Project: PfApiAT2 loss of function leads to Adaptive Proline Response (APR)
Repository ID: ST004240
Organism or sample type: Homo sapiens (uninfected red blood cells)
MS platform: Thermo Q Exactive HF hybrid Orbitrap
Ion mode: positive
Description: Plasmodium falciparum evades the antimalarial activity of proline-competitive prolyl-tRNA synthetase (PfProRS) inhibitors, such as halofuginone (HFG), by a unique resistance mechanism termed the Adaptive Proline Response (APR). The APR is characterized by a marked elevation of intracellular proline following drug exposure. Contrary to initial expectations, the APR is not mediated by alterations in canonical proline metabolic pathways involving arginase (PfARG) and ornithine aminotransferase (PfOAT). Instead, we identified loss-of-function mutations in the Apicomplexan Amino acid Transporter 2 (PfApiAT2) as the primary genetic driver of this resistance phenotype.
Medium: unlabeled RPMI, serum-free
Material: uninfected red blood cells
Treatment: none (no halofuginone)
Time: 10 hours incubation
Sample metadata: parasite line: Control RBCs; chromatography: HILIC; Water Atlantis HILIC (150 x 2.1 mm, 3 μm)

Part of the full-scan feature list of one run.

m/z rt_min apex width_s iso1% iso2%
148.121 8.87 8.1e5 1 - -
353.219 8.87 8.0e5 6 17 -
230.113 8.87 7.2e5 3 - -
186.230 8.87 5.6e5 11 - -
156.102 8.87 5.2e5 3 - -
118.086 8.87 2.1e6 2 - -
186.213 8.90 5.4e5 8 - -
87.044 8.90 5.9e5 4 - -
146.319 8.90 2.8e5 4 - -
147.114 8.91 1.2e6 4 - -
114.092 8.91 3.9e5 9 - -
147.123 8.92 7.6e5 2 - -
168.099 8.92 3.4e5 5 - -
102.034 8.92 3.4e5 2 - -
187.218 8.92 3.2e5 30 - -
203.220 8.92 2.6e5 14 - -
124.087 8.94 1.3e6 3 - -
214.079 8.94 3.1e5 10 - -
100.112 8.95 5.2e5 9 - -
141.958 8.95 8.6e5 27 - -
186.213 8.95 5.3e5 12 - -
195.968 8.95 4.3e5 4 - -
177.958 8.96 4.1e5 6 - -
214.917 8.96 3.5e5 10 - -
232.928 8.96 4.7e5 6 - -
248.149 8.97 2.5e6 6 15 -
345.199 8.97 8.3e5 3 - -
125.021 8.97 6.3e5 5 - -
218.984 8.97 3.2e5 7 - -
323.217 8.98 1.2e6 3 19 -
161.879 8.98 6.5e5 5 - -
162.348 8.98 6.3e5 5 - -
111.039 8.98 4.8e5 7 - -
72.081 8.98 2.9e5 16 - -
163.109 8.98 2.5e6 5 9 -
122.547 8.99 5.6e5 5 - -
185.098 8.99 4.0e5 5 - -
214.100 8.99 2.5e5 2 - -
214.078 8.99 3.5e5 6 - -
152.947 9.00 6.4e5 14 - -
102.091 9.00 4.5e5 5 - -
279.191 9.00 3.1e5 3 - -
141.066 9.00 2.9e5 4 - -
103.039 9.00 4.7e5 5 - -
301.173 9.00 4.3e5 2 - -
140.995 9.00 2.6e5 5 - -
189.131 9.02 2.3e6 5 - -
124.087 9.02 1.4e6 4 - -
162.123 9.02 1.1e6 5 - -
200.128 9.02 8.1e5 4 - -
185.023 9.02 6.5e5 6 - -
193.973 9.02 4.8e5 9 - -
140.961 9.02 4.5e5 2 - -
99.531 9.02 4.0e5 1 - -
255.944 9.02 3.3e5 3 - -
220.934 9.02 3.0e5 6 - -
90.526 9.02 2.7e5 3 - -
145.170 9.02 2.6e5 6 - -
103.131 9.03 2.7e5 54 - -
156.042 9.04 1.5e6 2 - -
214.143 9.05 5.0e5 3 - -
186.213 9.06 5.5e5 3 - -
143.081 9.06 4.2e5 3 - -
208.039 9.06 3.2e5 12 - -
146.165 9.07 9.7e5 6 - -
117.941 9.07 3.8e5 2 - -
118.233 9.07 3.7e5 2 - -
84.960 9.07 2.8e6 2 - -
124.087 9.07 1.4e6 10 - -
265.177 9.07 1.1e6 14 - -
186.213 9.07 6.2e5 5 - -
181.988 9.07 3.1e5 10 - -
336.316 9.07 3.0e5 13 - -
206.140 9.07 2.9e5 5 - -
84.960 9.09 2.2e6 1 - -
214.079 9.10 2.6e5 1 - -
202.144 9.10 6.8e5 4 - -
273.121 9.12 2.1e6 3 12 -
412.209 9.12 4.5e5 5 - -
304.303 9.12 2.7e5 3 - -
258.150 9.12 1.5e6 4 - -
319.295 9.12 2.8e5 5 - -
214.100 9.12 2.7e5 5 - -
84.960 9.12 2.2e6 7 - -
294.213 9.13 5.8e5 3 - -
141.071 9.14 6.9e5 5 - -
178.138 9.14 4.0e5 6 - -
451.389 9.14 2.7e5 2 - -
120.091 9.14 2.8e6 5 10 -
303.300 9.14 1.2e6 5 - -
364.245 9.15 4.3e5 5 - -
186.213 9.18 5.1e5 7 - -
214.078 9.19 2.8e5 3 - -
102.128 9.22 2.8e6 3 - -
208.039 9.22 3.5e5 13 - -
190.107 9.22 3.1e5 3 - -
187.218 9.23 2.7e5 3 20 -
75.100 9.23 1.3e6 3 - -
84.960 9.24 1.5e6 3 - -
143.996 9.24 1.1e6 1 - -
124.087 9.24 1.2e6 4 8 -
375.223 9.24 7.3e5 6 - -
142.948 9.24 2.7e5 90 - -
214.081 9.26 2.6e5 7 - -
100.112 9.27 3.3e5 3 - -
214.100 9.27 2.9e5 6 - -
143.997 9.28 9.7e5 5 - -
186.213 9.28 5.6e5 9 - -
102.128 9.28 2.5e6 1 - -
187.218 9.28 2.6e5 1 - -
138.055 9.29 3.9e5 4 11 -
157.170 9.30 9.4e5 3 11 -
84.960 9.31 1.2e6 6 - -
215.139 9.31 2.7e5 4 16 -
292.197 9.32 1.1e6 3 12 -
176.116 9.33 3.2e5 4 - -
276.101 9.33 4.7e5 5 14 -
197.101 9.33 5.6e5 5 - -
146.165 9.34 1.6e6 16 - -
124.087 9.34 1.3e6 5 - -
187.218 9.34 2.6e5 10 - -
318.213 9.36 4.2e5 4 - -
214.099 9.36 2.7e5 4 - -
102.128 9.37 2.6e6 7 - -
186.213 9.37 5.5e5 10 - -
191.150 9.37 2.7e5 3 - -
200.128 9.37 2.4e6 4 10 -
152.118 9.37 3.5e5 6 - -
72.081 9.38 2.4e5 2 - -
214.100 9.39 2.8e5 3 - -
75.100 9.40 1.3e6 10 - -
664.116 9.40 3.7e5 8 - -
176.128 9.40 2.5e5 6 - -
116.071 9.40 1.6e6 1 - -
203.150 9.40 1.4e6 5 10 -
182.058 9.41 4.1e5 5 - -
166.084 9.41 6.8e5 5 8 -
70.065 9.41 3.5e5 1 - -
72.081 9.43 2.5e5 1 - -
70.065 9.43 6.0e5 1 10 -
214.099 9.44 2.7e5 4 - -
124.087 9.45 9.8e5 3 - -
115.087 9.46 2.8e6 3 6 -
75.100 9.46 1.2e6 2 - -
155.079 9.46 6.5e5 4 - -
171.053 9.46 2.6e5 5 - -
70.065 9.46 1.0e6 4 - -
158.117 9.46 8.1e5 4 9 -
100.112 9.47 3.1e5 9 - -
72.081 9.47 2.6e5 2 - -
83.060 9.49 3.9e5 28 - -
124.087 9.49 9.6e5 2 - -
102.128 9.50 2.7e6 4 - -
110.071 9.50 7.7e5 9 - -
178.059 9.50 5.7e5 10 - -
123.056 9.50 5.4e5 16 - -
187.218 9.50 2.5e5 5 - -
214.079 9.50 3.1e5 20 - -
72.081 9.51 4.6e5 2 - -
146.165 9.51 1.9e6 5 - -
75.100 9.51 1.3e6 2 - -
118.065 9.51 7.7e5 43 - -
186.213 9.51 5.6e5 6 - -
114.092 9.51 3.9e5 73 - -
194.032 9.51 2.7e5 9 - -
230.140 9.51 2.4e5 110 - -
130.086 9.52 8.6e5 2 - -
72.081 9.53 5.8e5 1 - -
102.128 9.55 2.5e6 3 - -
186.213 9.55 5.6e5 6 - -
179.005 9.55 3.6e5 4 - -
130.086 9.56 2.7e6 5 6 -
72.081 9.57 1.0e6 3 - -
169.094 9.57 3.0e5 4 - -
89.107 9.57 2.6e5 6 - -
100.112 9.57 3.0e5 5 - -
75.100 9.58 1.3e6 4 - -
72.081 9.59 8.7e5 1 - -
102.128 9.59 2.5e6 3 - -
146.165 9.59 1.9e6 5 - -
186.213 9.61 5.5e5 7 - -
431.133 9.62 1.2e6 16 60 -
72.081 9.62 6.1e5 3 - -
124.087 9.64 9.5e5 5 - -
214.100 9.65 3.0e5 9 - -
102.128 9.66 2.3e6 1 - -
116.071 9.67 5.7e5 7 - -
130.086 9.67 3.1e5 4 - -
214.118 9.67 3.7e5 4 - -
102.128 9.68 2.4e6 3 - -
186.214 9.69 6.3e5 6 - -
187.218 9.69 3.0e5 7 - -
146.165 9.70 2.0e6 7 - -
124.087 9.70 8.8e5 3 - -
141.066 9.70 3.0e5 6 - -
187.218 9.70 2.6e5 2 - -
75.100 9.71 1.3e6 8 - -
186.232 9.71 4.6e5 5 - -
100.112 9.71 2.8e5 9 - -
186.213 9.72 5.8e5 8 - -
